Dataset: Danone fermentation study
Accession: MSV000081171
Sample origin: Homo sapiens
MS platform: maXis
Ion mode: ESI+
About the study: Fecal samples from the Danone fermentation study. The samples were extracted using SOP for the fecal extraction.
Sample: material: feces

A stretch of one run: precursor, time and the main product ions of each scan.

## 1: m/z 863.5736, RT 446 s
(113.0965,12)
(252.0952,8)
(288.8673,8)
(297.2793,15)
(313.1904,8)
(423.0316,9)
(507.3289,8)
(613.0553,8)
(618.0921,10)
(664.4064,9)
(675.8543,8)
(728.4781,9)
(764.5079,8)
(817.5615,19)
(818.5930,9)
(859.6014,14)
(860.5166,8)
(863.5796,100)

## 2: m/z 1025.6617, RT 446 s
(87.0446,8)
(139.0372,6)
(284.8795,6)
(338.1137,7)
(443.2793,6)
(458.7278,6)
(545.3510,6)
(547.3525,7)
(573.3775,6)
(862.7081,8)
(979.6448,12)
(980.6901,7)
(981.6527,11)
(1008.2375,6)
(1021.5143,6)
(1021.7074,16)
(1022.6858,7)
(1025.6575,100)

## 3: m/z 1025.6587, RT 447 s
(261.1714,3)
(285.1638,3)
(294.9964,3)
(297.8899,3)
(362.1139,4)
(362.9557,3)
(469.3279,3)
(575.5033,3)
(580.3978,3)
(922.6371,4)
(967.5094,3)
(979.6492,6)
(980.6786,3)
(981.5750,3)
(1021.7001,11)
(1021.7475,9)
(1022.7103,3)
(1025.6595,100)

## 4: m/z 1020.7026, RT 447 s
(87.0439,100)
(164.9345,21)
(203.1192,21)
(250.8941,16)
(306.8691,16)
(412.3850,20)
(666.4602,19)
(696.6679,23)
(814.4626,16)
(822.5779,16)
(899.4729,15)
(915.1252,16)
(921.2948,18)
(921.6227,20)
(979.6481,20)
(980.6583,17)
(981.6680,22)
(1017.6621,21)

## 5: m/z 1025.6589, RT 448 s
(87.0458,4)
(149.1305,4)
(203.1259,4)
(340.9603,4)
(372.2122,4)
(471.2121,4)
(551.3215,4)
(595.2425,3)
(971.7562,4)
(979.6196,7)
(979.6550,8)
(980.6349,4)
(981.6240,4)
(1021.7104,8)
(1021.8024,5)
(1022.7258,6)
(1023.6969,4)
(1025.6583,100)

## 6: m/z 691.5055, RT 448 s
(87.0461,11)
(117.0887,7)
(176.0997,7)
(262.9077,8)
(266.8874,9)
(337.1055,9)
(450.3309,8)
(461.3553,8)
(581.4081,7)
(593.4176,8)
(626.4955,7)
(631.3893,7)
(633.3085,8)
(685.4284,7)
(688.4614,10)
(689.3646,11)
(689.4535,13)
(691.5033,100)

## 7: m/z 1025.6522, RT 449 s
(87.0439,4)
(175.1223,6)
(241.1480,5)
(277.1796,5)
(309.2829,6)
(347.0190,4)
(562.3758,8)
(573.5619,6)
(578.4921,5)
(631.7341,5)
(688.3493,4)
(729.3350,7)
(933.6584,5)
(979.6472,10)
(982.6553,5)
(1022.7093,8)
(1023.7311,7)
(1025.6625,100)

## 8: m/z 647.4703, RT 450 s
(337.1051,100)
(338.1082,14)
(645.4973,3)
(647.4658,32)

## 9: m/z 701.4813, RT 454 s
(115.0789,4)
(142.9498,7)
(159.1043,8)
(184.0707,4)
(204.1569,5)
(227.2447,6)
(233.1720,4)
(264.2393,4)
(309.2809,6)
(311.0794,4)
(312.1461,4)
(337.1159,6)
(358.1479,5)
(365.1454,6)
(367.3497,5)
(641.4271,5)
(682.4504,4)
(701.4833,100)

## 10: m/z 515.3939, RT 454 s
(84.0799,6)
(101.0712,5)
(197.1406,10)
(240.2427,5)
(245.0607,5)
(318.8709,6)
(319.1861,5)
(337.2988,8)
(367.3243,7)
(417.1813,8)
(417.2339,6)
(495.3422,8)
(509.3289,6)
(512.4093,8)
(513.3547,9)
(513.3873,6)
(513.5051,5)
(515.3931,100)

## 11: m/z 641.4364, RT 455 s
(117.0892,15)
(175.1344,10)
(233.1753,4)
(273.6993,4)
(320.1700,4)
(331.2292,5)
(365.1392,4)
(395.2224,4)
(402.1243,4)
(414.1084,4)
(466.3457,3)
(630.4410,5)
(631.4521,3)
(638.3843,4)
(638.5059,4)
(638.9611,10)
(639.4604,14)
(641.4363,100)

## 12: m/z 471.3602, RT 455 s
(157.0914,5)
(159.1190,6)
(175.1535,5)
(177.1627,5)
(203.1791,6)
(213.1832,6)
(263.1684,5)
(269.2013,6)
(285.1454,8)
(287.2084,6)
(296.8964,6)
(314.1803,5)
(315.2969,6)
(426.2476,7)
(453.3481,6)
(469.2919,9)
(469.3479,8)
(471.3663,100)

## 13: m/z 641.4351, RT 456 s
(117.0923,11)
(175.1401,6)
(186.1245,12)
(215.1100,4)
(215.1538,7)
(233.1746,6)
(235.1812,4)
(273.1847,4)
(313.2038,4)
(337.0973,6)
(365.1399,3)
(487.3229,5)
(520.3829,3)
(611.4142,5)
(626.4783,3)
(638.9664,4)
(639.4507,9)
(641.4357,100)

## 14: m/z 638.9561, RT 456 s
(97.1022,23)
(117.0920,100)
(142.9535,28)
(175.1408,36)
(186.1271,67)
(215.1470,50)
(233.1906,20)
(319.1115,21)
(325.1989,34)
(331.2273,24)
(332.2272,23)
(335.2141,30)
(337.0934,28)
(500.2964,25)
(519.2614,22)
(543.8837,22)
(593.9288,23)
(637.4132,25)

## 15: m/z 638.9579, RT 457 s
(85.1056,51)
(117.0918,67)
(121.0962,42)
(186.1239,81)
(215.1469,41)
(244.1558,49)
(253.1606,48)
(302.7032,47)
(313.1996,39)
(315.2712,44)
(337.1098,46)
(426.8030,46)
(487.3773,47)
(563.4021,53)
(602.4006,48)
(630.4432,58)
(637.4426,43)
(638.9525,100)

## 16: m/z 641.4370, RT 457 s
(89.0613,4)
(109.1035,5)
(117.0672,4)
(117.0898,6)
(157.1115,4)
(215.1494,11)
(233.1777,5)
(244.1647,8)
(273.1867,5)
(302.2106,7)
(311.2195,6)
(326.2055,6)
(630.4547,4)
(630.9384,8)
(638.5518,5)
(638.9583,17)
(639.4609,13)
(641.4365,100)

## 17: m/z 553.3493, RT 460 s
(81.0285,8)
(85.1035,13)
(87.0445,62)
(91.0562,9)
(99.0463,10)
(154.1176,8)
(195.0824,8)
(337.1037,26)
(386.2141,8)
(461.2776,10)
(530.3498,13)
(539.4412,9)
(550.6338,40)
(551.3266,33)
(551.3860,15)
(551.5977,10)
(551.6414,25)
(553.3453,100)

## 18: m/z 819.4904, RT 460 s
(184.0620,6)
(191.1414,6)
(327.0816,5)
(340.2652,5)
(371.1444,5)
(397.3535,5)
(406.7831,5)
(501.3710,5)
(519.3959,6)
(560.5162,6)
(637.6274,5)
(783.4057,5)
(816.5306,8)
(816.5793,10)
(817.0403,5)
(817.4785,5)
(817.5603,9)
(819.4960,100)

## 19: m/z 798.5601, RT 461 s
(139.0748,6)
(175.1393,6)
(199.1348,16)
(213.2279,6)
(294.2724,6)
(295.2175,6)
(295.2792,7)
(303.1664,6)
(337.1018,11)
(365.1374,7)
(401.2880,10)
(483.3768,10)
(490.3466,9)
(520.5182,11)
(538.5172,100)
(539.5215,49)
(795.5471,6)
(796.5453,14)

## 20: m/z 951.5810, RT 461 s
(77.0384,8)
(141.1639,7)
(324.1959,6)
(337.0995,8)
(415.3308,7)
(439.2641,7)
(480.3799,7)
(518.9870,8)
(531.3916,8)
(592.9156,7)
(614.4285,6)
(731.5593,6)
(781.4515,8)
(809.4100,7)
(909.4472,8)
(947.7305,7)
(949.6472,9)
(951.5854,100)

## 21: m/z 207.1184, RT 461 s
(83.0598,18)
(84.0396,6)
(124.0885,38)
(125.0709,5)
(128.1452,8)
(147.1142,7)
(148.0857,55)
(150.0557,5)
(165.1141,100)
(166.0975,36)
(168.1900,4)

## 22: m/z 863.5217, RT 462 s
(83.0892,5)
(133.0860,6)
(141.0695,5)
(215.1314,5)
(233.1523,6)
(271.2076,7)
(468.3858,7)
(602.5154,5)
(605.4358,5)
(629.3920,6)
(689.0309,5)
(698.6494,6)
(727.4971,6)
(783.9182,9)
(807.1437,6)
(861.4935,8)
(861.5912,9)
(863.5289,100)

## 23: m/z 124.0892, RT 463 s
(98.0084,7)
(102.9573,6)
(108.0630,7)
(124.0867,100)

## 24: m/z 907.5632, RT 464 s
(87.0449,60)
(89.0606,79)
(125.1369,70)
(169.0292,56)
(319.0485,60)
(337.0963,68)
(433.2990,60)
(459.2295,61)
(461.5172,61)
(463.3230,53)
(465.3351,54)
(489.3506,65)
(501.2240,63)
(549.3135,56)
(765.5033,100)
(863.5545,56)
(903.6298,75)
(904.6007,77)

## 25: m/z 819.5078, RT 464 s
(115.0770,6)
(127.1147,6)
(136.0743,5)
(184.0770,11)
(211.0912,5)
(254.9027,6)
(283.0247,9)
(294.2396,5)
(329.2187,5)
(481.3709,7)
(493.4227,6)
(503.3100,7)
(560.4948,11)
(591.6607,5)
(605.4970,6)
(815.5524,7)
(817.5481,14)
(819.4985,100)

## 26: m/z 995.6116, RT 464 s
(124.9997,6)
(139.1517,6)
(267.1156,6)
(322.9338,7)
(337.1073,19)
(365.1335,8)
(458.3632,6)
(484.8768,6)
(521.3296,6)
(795.3728,7)
(833.1653,12)
(902.5978,7)
(935.9114,7)
(982.0919,6)
(993.0460,6)
(993.2872,7)
(993.6757,7)
(995.6069,100)

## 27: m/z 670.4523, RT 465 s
(87.0470,6)
(112.1165,7)
(117.0785,8)
(124.0923,7)
(142.9450,7)
(211.2144,10)
(217.1637,8)
(265.1462,7)
(282.2860,7)
(331.7285,7)
(365.1336,8)
(406.2469,8)
(569.3998,8)
(598.3885,9)
(667.5174,28)
(668.1393,7)
(668.5170,8)
(670.4559,100)

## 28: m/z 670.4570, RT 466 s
(101.0786,5)
(117.0908,9)
(123.0454,5)
(126.0987,5)
(186.1252,9)
(215.1420,8)
(273.1956,7)
(291.2177,5)
(310.2507,5)
(397.2342,5)
(487.3307,5)
(580.3942,5)
(659.9678,6)
(667.4403,10)
(667.5096,14)
(667.9764,13)
(668.4993,17)
(670.4594,100)

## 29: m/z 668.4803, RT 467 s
(87.0500,28)
(107.1177,27)
(117.0906,78)
(135.0796,22)
(145.1231,19)
(175.1119,22)
(227.1301,28)
(299.2568,22)
(365.1267,22)
(397.3459,30)
(409.2786,23)
(483.3599,28)
(487.3518,28)
(665.3976,53)
(665.5558,20)
(666.4265,29)
(666.4590,37)
(668.4841,100)

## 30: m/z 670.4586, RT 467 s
(81.0330,7)
(95.0864,3)
(117.0906,4)
(133.0901,3)
(186.1223,5)
(215.1470,3)
(233.1797,3)
(254.0723,3)
(273.1881,4)
(291.2159,4)
(302.2089,4)
(439.3145,3)
(561.3331,3)
(667.5254,6)
(667.9830,6)
(668.4542,3)
(668.4971,5)
(670.4570,100)

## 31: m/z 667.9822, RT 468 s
(81.0301,27)
(101.0765,20)
(117.0887,75)
(175.1362,34)
(231.1261,22)
(233.1703,28)
(258.9585,23)
(302.2148,23)
(387.2405,23)
(389.2238,19)
(418.3141,21)
(526.8150,20)
(564.3712,23)
(659.4647,31)
(665.4429,62)
(665.4933,26)
(666.4387,38)
(667.9853,100)

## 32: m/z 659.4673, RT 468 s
(81.0327,17)
(95.0482,9)
(102.0668,11)
(115.0763,17)
(117.0907,100)
(135.1032,13)
(175.1322,69)
(186.1253,39)
(215.1439,27)
(233.1743,59)
(291.2181,14)
(315.1385,10)
(389.2632,19)
(407.3015,27)
(447.3019,14)
(545.3884,10)
(603.4082,16)
(621.4089,12)

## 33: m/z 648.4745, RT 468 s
(117.0901,15)
(166.1294,5)
(175.1319,11)
(204.1507,3)
(233.1801,4)
(337.0539,4)
(337.1061,100)
(338.1052,20)

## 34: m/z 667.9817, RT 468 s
(75.0476,20)
(101.0936,25)
(117.0917,72)
(118.0966,18)
(142.9403,21)
(157.1250,31)
(234.1772,20)
(244.1650,22)
(273.1862,21)
(292.2302,25)
(657.5053,23)
(659.4531,22)
(660.4507,18)
(664.5066,20)
(665.4356,57)
(665.4988,44)
(666.4626,42)
(667.9800,100)

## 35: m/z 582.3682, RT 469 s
(81.0318,4)
(87.0438,23)
(200.1208,11)
(229.1362,5)
(250.8521,4)
(258.0843,3)
(258.1388,5)
(258.1667,5)
(267.3107,4)
(316.2046,5)
(327.1675,4)
(337.1030,5)
(403.2915,4)
(415.2361,4)
(559.3696,3)
(579.8895,14)
(580.3929,10)
(582.3691,100)

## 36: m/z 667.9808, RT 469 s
(99.0798,20)
(117.0914,63)
(175.1303,34)
(221.1371,15)
(233.1738,31)
(244.1601,28)
(279.0660,16)
(310.7059,16)
(311.7159,18)
(337.1034,14)
(349.2585,18)
(357.2657,20)
(659.4580,27)
(659.9591,25)
(665.4305,65)
(666.4130,17)
(666.4420,20)
(667.9847,100)

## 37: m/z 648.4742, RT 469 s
(117.0904,10)
(175.1327,13)
(233.1754,6)
(337.1048,100)
(338.1068,17)

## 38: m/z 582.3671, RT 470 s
(87.0453,9)
(97.1021,5)
(155.1026,6)
(167.0769,4)
(203.1229,5)
(287.1930,7)
(290.9697,5)
(337.1088,9)
(489.2677,5)
(504.5459,6)
(559.3531,5)
(579.3003,7)
(579.3380,6)
(579.8895,5)
(580.2289,5)
(580.3508,7)
(580.3918,12)
(582.3676,100)

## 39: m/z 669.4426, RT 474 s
(115.0731,19)
(133.0844,19)
(149.0618,20)
(238.8525,21)
(302.2252,31)
(329.1612,22)
(345.2460,20)
(365.1300,21)
(387.2410,21)
(582.3645,26)
(635.1800,22)
(635.3925,24)
(635.9516,22)
(659.9630,22)
(666.4471,33)
(666.5135,31)
(667.4838,27)
(669.4496,100)

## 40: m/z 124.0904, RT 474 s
(83.0587,11)
(115.9599,5)
(124.0889,100)

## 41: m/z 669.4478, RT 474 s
(146.0191,8)
(175.1324,18)
(186.1255,10)
(191.1438,7)
(244.1697,12)
(248.1248,8)
(311.2762,7)
(313.2033,8)
(359.7460,8)
(407.2000,7)
(445.2948,9)
(468.2601,11)
(605.3759,8)
(659.4702,9)
(666.4438,8)
(667.4046,13)
(667.5112,11)
(669.4461,100)

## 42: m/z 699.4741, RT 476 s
(101.0940,6)
(117.0932,20)
(159.1173,6)
(197.1561,6)
(233.1702,8)
(273.1878,5)
(337.1090,14)
(340.2348,5)
(389.2731,7)
(479.2768,5)
(592.4225,7)
(619.4114,5)
(675.4062,11)
(676.8511,5)
(692.7559,5)
(697.0131,18)
(697.5049,7)
(699.4800,100)

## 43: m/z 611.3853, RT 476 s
(87.0431,32)
(107.0707,7)
(149.0955,7)
(200.1223,9)
(203.1279,6)
(206.1358,6)
(217.1925,6)
(221.1419,6)
(229.1454,7)
(261.1716,9)
(337.2770,6)
(350.2468,6)
(559.4811,6)
(602.4201,6)
(604.8997,6)
(608.9066,10)
(609.4146,29)
(611.3898,100)

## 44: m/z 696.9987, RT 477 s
(164.9370,39)
(175.1299,30)
(186.1293,62)
(206.1457,51)
(215.1458,40)
(231.1351,37)
(233.1799,45)
(313.2751,32)
(337.1076,100)
(384.8224,30)
(458.7491,39)
(522.5340,42)
(523.5255,35)
(525.4600,33)
(546.8481,32)
(663.4765,33)
(672.9161,32)
(695.4836,36)

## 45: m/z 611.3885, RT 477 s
(81.0307,14)
(87.0439,36)
(93.0326,3)
(185.1195,5)
(200.1234,15)
(247.1636,4)
(282.2863,3)
(283.2602,3)
(287.1859,6)
(337.1036,8)
(401.2261,4)
(408.0003,4)
(413.3759,4)
(604.8676,4)
(608.9148,16)
(609.3268,5)
(609.4154,18)
(611.3898,100)

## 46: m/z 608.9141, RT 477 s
(87.0443,100)
(88.0477,12)
(175.1337,18)
(200.1257,42)
(215.1354,13)
(281.2583,11)
(283.2814,12)
(401.7986,14)
(407.2673,18)
(416.2237,11)
(418.2534,10)
(430.2892,10)
(457.2875,10)
(475.2771,14)
(588.3035,11)
(605.4567,11)
(606.5150,11)
(608.9124,41)

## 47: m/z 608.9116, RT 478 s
(87.0425,61)
(99.0830,20)
(131.1104,12)
(166.1364,10)
(172.8482,11)
(175.1284,12)
(200.1251,12)
(203.1266,11)
(204.1317,10)
(210.1280,12)
(229.1404,10)
(337.1106,21)
(341.1941,12)
(417.2502,14)
(588.4019,10)
(597.4031,10)
(605.4116,10)
(608.9122,100)

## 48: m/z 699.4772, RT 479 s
(117.0902,15)
(175.1280,8)
(186.1231,7)
(215.1469,4)
(244.1664,4)
(273.1839,4)
(291.2275,3)
(309.2742,2)
(313.1963,3)
(331.2271,2)
(337.1123,6)
(603.4177,3)
(688.4883,2)
(688.9734,2)
(696.8782,2)
(697.0047,8)
(697.5040,11)
(699.4774,100)

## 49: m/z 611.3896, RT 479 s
(81.0321,10)
(87.0436,34)
(119.9554,4)
(167.0879,4)
(173.0754,4)
(200.1200,12)
(221.1392,5)
(337.1091,4)
(343.1893,4)
(385.7399,4)
(549.8461,3)
(588.3906,11)
(591.3806,5)
(608.9083,11)
(609.2513,4)
(609.4152,16)
(609.4732,4)
(611.3916,100)

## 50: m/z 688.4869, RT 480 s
(81.0310,16)
(99.0824,23)
(101.0929,20)
(117.0912,81)
(157.1026,31)
(175.1333,100)
(186.1220,28)
(215.1445,29)
(215.1643,17)
(233.1739,57)
(244.1676,28)
(255.1691,14)
(273.1873,39)
(302.7026,28)
(337.1083,19)
(685.4920,14)
(686.0054,17)
(686.4732,14)

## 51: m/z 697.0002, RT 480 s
(81.0312,21)
(117.0921,83)
(175.1338,45)
(186.1256,34)
(215.1403,34)
(233.1770,34)
(291.2196,20)
(303.2120,32)
(313.1907,21)
(337.1055,24)
(360.2495,22)
(602.0942,20)
(677.4445,21)
(688.4987,30)
(689.4955,23)
(693.4623,20)
(695.0200,25)
(696.9970,100)

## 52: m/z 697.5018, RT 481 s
(81.0295,19)
(117.0918,36)
(175.1337,30)
(233.1776,27)
(244.1692,34)
(313.1977,10)
(337.1082,16)
(338.1069,18)
(389.2851,11)
(522.5167,10)
(561.3574,11)
(563.5552,10)
(659.4854,10)
(672.3819,10)
(694.4836,12)
(695.0262,11)
(695.4971,14)
(697.5024,100)

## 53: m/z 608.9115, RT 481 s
(87.0432,96)
(115.0772,51)
(117.0885,61)
(139.0755,51)
(200.1088,54)
(200.1290,58)
(233.1767,83)
(253.1557,62)
(258.1605,51)
(287.1840,85)
(337.1030,100)
(533.3295,45)
(565.4130,54)
(604.5076,52)
(606.4200,43)
(606.4528,51)
(606.9465,72)
(607.3939,45)

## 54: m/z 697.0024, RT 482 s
(117.0885,100)
(118.1000,60)
(255.1614,47)
(257.1597,44)
(280.3033,42)
(291.2169,36)
(311.2922,39)
(314.2164,45)
(331.2269,41)
(337.1222,40)
(371.2412,34)
(408.2985,40)
(488.3276,40)
(522.5239,40)
(523.5379,37)
(661.4545,49)
(694.4305,35)
(694.5609,34)

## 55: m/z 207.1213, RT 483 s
(83.0610,12)
(98.9700,8)
(124.0869,9)
(125.0687,6)
(125.0900,10)
(148.0858,22)
(148.1158,4)
(165.1133,74)
(166.0949,25)
(167.0789,3)
(172.9183,5)
(207.1226,100)

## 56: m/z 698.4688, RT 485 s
(97.0634,16)
(117.0888,29)
(158.0867,19)
(233.1734,23)
(242.0350,20)
(300.8375,16)
(303.2138,19)
(337.0979,24)
(371.2369,16)
(389.2409,19)
(447.2867,18)
(511.3290,19)
(572.3856,20)
(695.4603,18)
(695.5249,20)
(695.9815,27)
(696.4600,18)
(698.4743,100)

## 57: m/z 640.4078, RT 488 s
(87.0435,26)
(133.0914,3)
(200.1237,4)
(203.1259,5)
(229.1404,6)
(261.1704,3)
(317.6973,3)
(357.1872,4)
(421.2518,3)
(429.2908,3)
(617.4123,4)
(633.3179,3)
(637.4229,6)
(637.5416,6)
(637.9341,46)
(638.4246,15)
(638.5458,7)
(640.4088,100)

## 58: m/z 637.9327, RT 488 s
(81.0304,11)
(87.0444,100)
(145.0856,12)
(165.1148,8)
(203.1271,31)
(258.1678,10)
(261.1714,16)
(283.1971,9)
(311.2949,16)
(345.2359,9)
(488.8600,8)
(545.3475,10)
(617.4086,9)
(617.8703,8)
(635.4344,16)
(635.9470,8)
(636.4259,14)
(637.9323,88)

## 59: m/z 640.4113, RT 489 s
(81.0300,4)
(87.0443,24)
(89.0584,3)
(200.1268,6)
(203.1337,5)
(229.1423,4)
(258.1601,3)
(287.1895,5)
(313.2106,3)
(320.2134,3)
(338.1167,3)
(399.2373,3)
(617.4149,4)
(617.8860,3)
(637.5386,12)
(637.9315,22)
(638.4400,16)
(640.4099,100)

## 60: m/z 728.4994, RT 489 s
(81.0306,4)
(108.0869,3)
(117.0884,6)
(175.1359,16)
(206.1421,5)
(215.1456,5)
(233.1737,7)
(244.1692,10)
(337.1034,4)
(718.5070,5)
(724.5983,8)
(724.8625,3)
(725.5104,4)
(725.6084,7)
(726.0219,17)
(726.5223,15)
(726.6183,4)
(728.5002,100)

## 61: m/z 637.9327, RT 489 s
(87.0436,100)
(101.0961,15)
(159.1316,10)
(173.1127,11)
(189.1670,9)
(200.1143,13)
(203.1322,33)
(229.1407,17)
(230.1994,11)
(233.1614,11)
(258.1611,10)
(287.1862,41)
(316.1918,10)
(425.3633,11)
(591.7042,12)
(618.9298,10)
(635.9697,12)
(637.9344,68)

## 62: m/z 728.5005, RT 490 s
(81.0317,3)
(108.0864,3)
(117.0901,11)
(157.1197,2)
(175.1321,3)
(233.1790,3)
(244.1682,2)
(360.2501,3)
(384.8205,2)
(545.3499,2)
(717.5069,2)
(724.5938,3)
(724.9775,2)
(725.6064,3)
(725.8423,2)
(726.0253,11)
(726.5282,8)
(728.4992,100)

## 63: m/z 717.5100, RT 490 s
(115.0697,15)
(117.0905,100)
(139.1483,12)
(157.0998,12)
(175.1309,50)
(186.1261,38)
(215.1461,36)
(233.1760,52)
(244.1680,23)
(255.1490,15)
(302.2036,18)
(331.2254,15)
(365.1353,19)
(407.2987,12)
(447.2835,17)
(640.4077,12)
(714.4631,12)
(715.4899,15)

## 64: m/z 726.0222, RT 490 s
(87.0456,39)
(99.0827,34)
(108.0890,48)
(115.0739,42)
(117.0906,92)
(160.1407,21)
(175.1316,36)
(186.1263,35)
(215.1420,47)
(233.1759,43)
(337.1121,31)
(563.3781,24)
(718.0128,30)
(723.3815,22)
(723.4683,21)
(723.5310,38)
(723.5980,100)
(726.0143,85)

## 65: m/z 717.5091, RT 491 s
(99.0779,10)
(117.0910,100)
(131.0321,11)
(175.1314,42)
(186.1223,48)
(215.1473,38)
(233.1755,36)
(244.1663,39)
(253.1801,11)
(273.1802,23)
(299.7305,12)
(302.2090,15)
(313.2003,11)
(349.2572,12)
(447.2906,11)
(545.3578,14)
(679.4647,13)
(717.5110,14)

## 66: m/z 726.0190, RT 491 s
(81.0303,19)
(117.0903,100)
(175.1307,69)
(186.1268,25)
(215.1556,30)
(233.1753,33)
(234.1785,19)
(244.1568,23)
(291.2165,22)
(302.2145,18)
(337.1015,25)
(389.2651,22)
(715.0323,25)
(718.5092,20)
(723.5319,30)
(723.5954,47)
(724.3358,18)
(726.0238,79)

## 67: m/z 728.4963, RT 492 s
(81.0324,2)
(115.0761,3)
(117.0909,7)
(137.1098,3)
(146.1167,3)
(175.1336,5)
(186.1243,6)
(234.1758,3)
(244.1689,5)
(291.2119,2)
(320.2657,3)
(331.2271,2)
(337.0979,3)
(717.5242,2)
(718.0078,2)
(726.0208,15)
(726.5220,8)
(728.4995,100)

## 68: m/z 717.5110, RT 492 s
(81.0319,25)
(99.0796,25)
(101.0974,15)
(115.0722,28)
(117.0906,100)
(175.1310,56)
(176.1411,14)
(186.1216,38)
(215.1470,29)
(233.1736,42)
(244.1711,59)
(291.2152,13)
(302.2047,24)
(371.2430,13)
(387.2404,13)
(447.2892,16)
(487.3259,13)
(679.4583,16)

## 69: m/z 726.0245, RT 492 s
(81.0307,28)
(87.0450,26)
(99.0811,23)
(101.0943,36)
(117.0905,78)
(175.1336,93)
(215.1479,30)
(233.1722,81)
(273.1851,20)
(291.2204,27)
(371.2423,18)
(389.2534,17)
(563.3820,18)
(717.5178,34)
(722.5854,50)
(723.3874,18)
(724.5114,37)
(726.0248,100)

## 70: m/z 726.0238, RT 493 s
(87.0446,36)
(99.0822,15)
(108.0854,15)
(115.0748,18)
(117.0908,100)
(137.1062,17)
(175.1346,53)
(176.1361,15)
(215.1427,20)
(233.1742,37)
(244.1631,24)
(291.2190,19)
(337.1008,19)
(722.5821,51)
(723.4121,23)
(723.5131,23)
(723.5853,39)
(726.0154,88)

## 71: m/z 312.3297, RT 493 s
(95.0405,6)
(105.0322,10)
(107.0855,5)
(107.9524,6)
(123.0354,7)
(139.1515,15)
(142.9415,5)
(149.0601,25)
(153.0747,9)
(156.9848,5)
(184.8913,11)
(198.2136,5)
(203.0239,6)
(264.8575,9)
(281.0682,6)
(310.3113,8)
(312.3280,100)

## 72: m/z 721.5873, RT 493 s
(97.0667,19)
(99.0798,14)
(117.0906,35)
(118.0889,11)
(175.1332,24)
(186.1261,13)
(215.1419,17)
(233.1756,18)
(234.1747,13)
(244.1666,15)
(251.1445,9)
(273.1855,15)
(337.1114,19)
(390.2595,9)
(447.2814,9)
(467.3481,10)
(719.4867,13)
(721.5901,100)

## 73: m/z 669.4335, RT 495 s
(81.0306,9)
(87.0433,26)
(192.1826,9)
(200.1235,25)
(203.1422,7)
(299.2928,9)
(339.2538,7)
(365.1301,7)
(387.2292,8)
(415.2481,9)
(417.2505,10)
(582.8711,8)
(599.4242,9)
(646.9355,11)
(666.6955,9)
(666.9608,29)
(667.4485,20)
(669.4346,100)

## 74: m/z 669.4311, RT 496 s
(81.0297,3)
(87.0445,26)
(177.1637,3)
(198.0864,4)
(200.0882,5)
(203.1300,3)
(229.1394,8)
(268.3051,3)
(417.2585,3)
(429.2743,5)
(599.4219,7)
(600.4351,4)
(622.4016,3)
(646.9461,5)
(666.9507,26)
(667.4543,36)
(667.5697,4)
(669.4332,100)
